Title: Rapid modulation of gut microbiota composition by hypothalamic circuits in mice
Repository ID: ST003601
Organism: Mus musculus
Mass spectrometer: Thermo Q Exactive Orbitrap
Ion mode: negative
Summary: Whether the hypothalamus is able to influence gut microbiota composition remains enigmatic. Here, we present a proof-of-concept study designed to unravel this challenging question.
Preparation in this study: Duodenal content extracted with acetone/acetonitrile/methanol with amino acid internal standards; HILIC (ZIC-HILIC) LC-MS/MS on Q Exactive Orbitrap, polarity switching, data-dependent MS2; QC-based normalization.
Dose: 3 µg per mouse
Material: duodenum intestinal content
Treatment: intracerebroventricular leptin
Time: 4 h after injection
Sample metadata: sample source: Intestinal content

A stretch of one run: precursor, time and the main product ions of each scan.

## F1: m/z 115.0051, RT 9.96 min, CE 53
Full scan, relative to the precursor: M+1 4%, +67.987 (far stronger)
M/Z        Abundance
---------------------
55.7736    79
62.7874    100
82.0739    78
89.1498    81

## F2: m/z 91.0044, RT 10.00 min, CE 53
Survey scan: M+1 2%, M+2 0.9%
M/Z        Abundance
---------------------
56.0458    100
74.2717    94

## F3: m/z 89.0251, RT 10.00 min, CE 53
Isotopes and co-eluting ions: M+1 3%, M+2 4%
M/Z        Abundance
---------------------
60.3832    2
61.1134    2
71.0140    2
89.0251    100

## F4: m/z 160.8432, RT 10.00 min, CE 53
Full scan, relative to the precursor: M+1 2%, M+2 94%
M/Z        Abundance
---------------------
53.2795    2
54.0024    2
91.9921    3
128.6689   2
160.8433   100

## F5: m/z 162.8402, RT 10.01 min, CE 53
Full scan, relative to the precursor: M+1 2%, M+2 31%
M/Z        Abundance
---------------------
51.4705    2
60.2628    2
62.3309    2
66.1254    3
73.6653    2
88.5877    2
91.9906    3
103.0512   2
127.7129   2
162.8405   100

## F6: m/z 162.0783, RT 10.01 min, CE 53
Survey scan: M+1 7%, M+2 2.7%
M/Z        Abundance
---------------------
70.9759    93
91.9927    100
102.0571   76
110.0452   75

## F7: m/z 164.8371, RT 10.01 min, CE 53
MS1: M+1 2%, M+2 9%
M/Z        Abundance
---------------------
66.9221    11
91.9897    20
122.0378   12
144.8990   10
164.8374   100

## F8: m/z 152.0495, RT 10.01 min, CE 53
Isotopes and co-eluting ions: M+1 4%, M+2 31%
M/Z        Abundance
---------------------
62.5088    39
63.7530    41
91.9927    100
104.6667   54
136.9018   54

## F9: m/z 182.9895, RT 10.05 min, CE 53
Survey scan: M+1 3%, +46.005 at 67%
M/Z        Abundance
---------------------
68.9959    100
112.9871   25

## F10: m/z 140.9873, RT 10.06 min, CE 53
M/Z        Abundance
---------------------
58.9331    75
58.9402    65
59.0312    87
60.0123    64
91.9890    100

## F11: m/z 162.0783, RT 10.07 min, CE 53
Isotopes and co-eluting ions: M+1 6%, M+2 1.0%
M/Z        Abundance
---------------------
55.6577    59
62.5141    66
86.9172    75
91.9922    100
102.4197   65
108.9258   62
119.5351   67

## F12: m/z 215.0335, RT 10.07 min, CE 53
M/Z        Abundance
---------------------
59.1153    58
59.7665    56
86.3434    72
88.2053    61
88.3043    66
91.9907    100
100.5424   68

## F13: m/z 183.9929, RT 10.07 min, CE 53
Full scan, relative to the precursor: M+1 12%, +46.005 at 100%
M/Z        Abundance
---------------------
57.9755    12
68.9959    100
69.9992    32
91.9926    18
154.8539   16

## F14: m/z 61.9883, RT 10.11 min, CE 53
M/Z        Abundance
---------------------
61.9883    100

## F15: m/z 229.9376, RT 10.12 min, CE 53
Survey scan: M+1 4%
M/Z        Abundance
---------------------
50.0644    10
61.9061    9
68.9130    11
68.9958    100
69.9992    41
80.0645    11
91.9923    14
97.9326    53
112.9868   25
113.9904   23
183.9928   12

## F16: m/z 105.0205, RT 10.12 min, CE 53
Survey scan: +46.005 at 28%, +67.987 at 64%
M/Z        Abundance
---------------------
59.0138    100
72.9933    46
75.0090    42
91.9874    26
91.9924    52
105.0207   98

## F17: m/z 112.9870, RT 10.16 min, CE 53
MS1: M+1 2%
M/Z        Abundance
---------------------
68.9958    100

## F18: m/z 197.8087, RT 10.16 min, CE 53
M/Z        Abundance
---------------------
50.9942    18
91.9904    37
92.0800    25
107.1376   25
162.8405   100
197.8088   51

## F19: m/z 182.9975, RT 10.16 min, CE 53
M/Z        Abundance
---------------------
68.9958    100
80.9656    8
101.0255   9
112.9871   28

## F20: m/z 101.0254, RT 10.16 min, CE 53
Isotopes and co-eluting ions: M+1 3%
M/Z        Abundance
---------------------
57.0346    38
91.9936    25
95.9651    20
101.0256   100

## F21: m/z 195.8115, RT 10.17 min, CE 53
M/Z        Abundance
---------------------
63.3718    23
84.4292    27
91.9903    100
121.1189   27
160.8435   78
182.6160   32

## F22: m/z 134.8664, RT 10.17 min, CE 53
M/Z        Abundance
---------------------
65.0148    23
66.0101    19
71.0143    18
75.0095    38
89.0254    46
91.9880    16
91.9928    27
92.0263    41
112.0042   15
117.0096   17
134.8668   100

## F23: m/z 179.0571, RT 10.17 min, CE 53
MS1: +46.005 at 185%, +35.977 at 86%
M/Z        Abundance
---------------------
59.0137    100
61.9883    89
70.8985    71
99.9359    76
106.9720   76

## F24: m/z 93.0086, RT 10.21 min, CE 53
M/Z        Abundance
---------------------
59.0538    31
65.0147    40
67.9759    32
74.0709    31
93.0105    100

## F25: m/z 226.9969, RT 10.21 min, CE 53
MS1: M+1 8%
M/Z        Abundance
---------------------
57.0345    27
59.0137    45
71.0141    100
91.9876    43
91.9926    58
95.8612    32
99.0097    35
108.1162   31
112.9896   87
140.9375   37
143.1077   35

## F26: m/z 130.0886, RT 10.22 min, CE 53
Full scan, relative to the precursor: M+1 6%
M/Z        Abundance
---------------------
61.9882    31
91.9898    96
91.9948    34
119.9141   29
130.0886   100

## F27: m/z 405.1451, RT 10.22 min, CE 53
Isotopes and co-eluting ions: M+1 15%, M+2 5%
M/Z        Abundance
---------------------
58.9014    61
91.9931    95
111.0249   79
111.9704   100
143.0473   70
166.0100   70
217.9942   71
256.2197   83
385.1234   80
405.1435   96

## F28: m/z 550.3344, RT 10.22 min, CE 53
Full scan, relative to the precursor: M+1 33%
M/Z        Abundance
---------------------
56.9930    32
67.0305    36
88.0413    80
91.9899    44
151.0892   42
181.8781   37
471.5337   35
487.6746   42
550.3344   100

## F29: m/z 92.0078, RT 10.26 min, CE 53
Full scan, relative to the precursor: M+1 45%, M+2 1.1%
M/Z        Abundance
---------------------
55.0869    89
65.9744    93
81.9161    100

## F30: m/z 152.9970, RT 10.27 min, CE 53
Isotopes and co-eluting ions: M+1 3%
M/Z        Abundance
---------------------
78.9595    100
152.9972   19

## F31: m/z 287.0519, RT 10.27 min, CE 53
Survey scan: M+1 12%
M/Z        Abundance
---------------------
72.0744    13
91.9889    30
91.9941    17
94.8870    13
111.0215   100
157.9356   14
254.9250   16

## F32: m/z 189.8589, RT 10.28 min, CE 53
M/Z        Abundance
---------------------
61.9883    100
62.9066    16
91.9877    21
91.9926    22
143.8667   66
161.8771   41

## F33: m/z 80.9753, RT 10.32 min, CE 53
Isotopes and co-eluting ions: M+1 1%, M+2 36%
M/Z        Abundance
---------------------
57.2666    100
68.0540    90

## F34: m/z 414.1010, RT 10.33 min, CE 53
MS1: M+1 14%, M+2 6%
M/Z        Abundance
---------------------
58.9960    27
74.0247    29
80.9656    37
91.9910    36
118.0527   17
130.0892   21
211.8369   22
414.1013   100

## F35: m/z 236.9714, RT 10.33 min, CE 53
M/Z        Abundance
---------------------
53.8696    29
61.9882    35
65.4745    33
89.8573    32
91.9901    100
119.7460   31
137.6296   34
165.5914   41

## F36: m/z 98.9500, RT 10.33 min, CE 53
M/Z        Abundance
---------------------
82.9547    23
91.9881    3
91.9931    5
98.9501    100

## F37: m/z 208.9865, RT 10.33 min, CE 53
M/Z        Abundance
---------------------
71.0909    39
91.9912    100
110.8641   41
142.9998   73

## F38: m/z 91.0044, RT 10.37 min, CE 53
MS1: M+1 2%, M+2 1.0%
M/Z        Abundance
---------------------
65.0059    100
79.5690    91

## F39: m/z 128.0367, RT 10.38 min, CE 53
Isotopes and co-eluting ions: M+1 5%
M/Z        Abundance
---------------------
72.0403    8
97.0685    9
102.0553   10
128.0370   100

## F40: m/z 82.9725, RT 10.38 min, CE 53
M/Z        Abundance
---------------------
66.9592    100
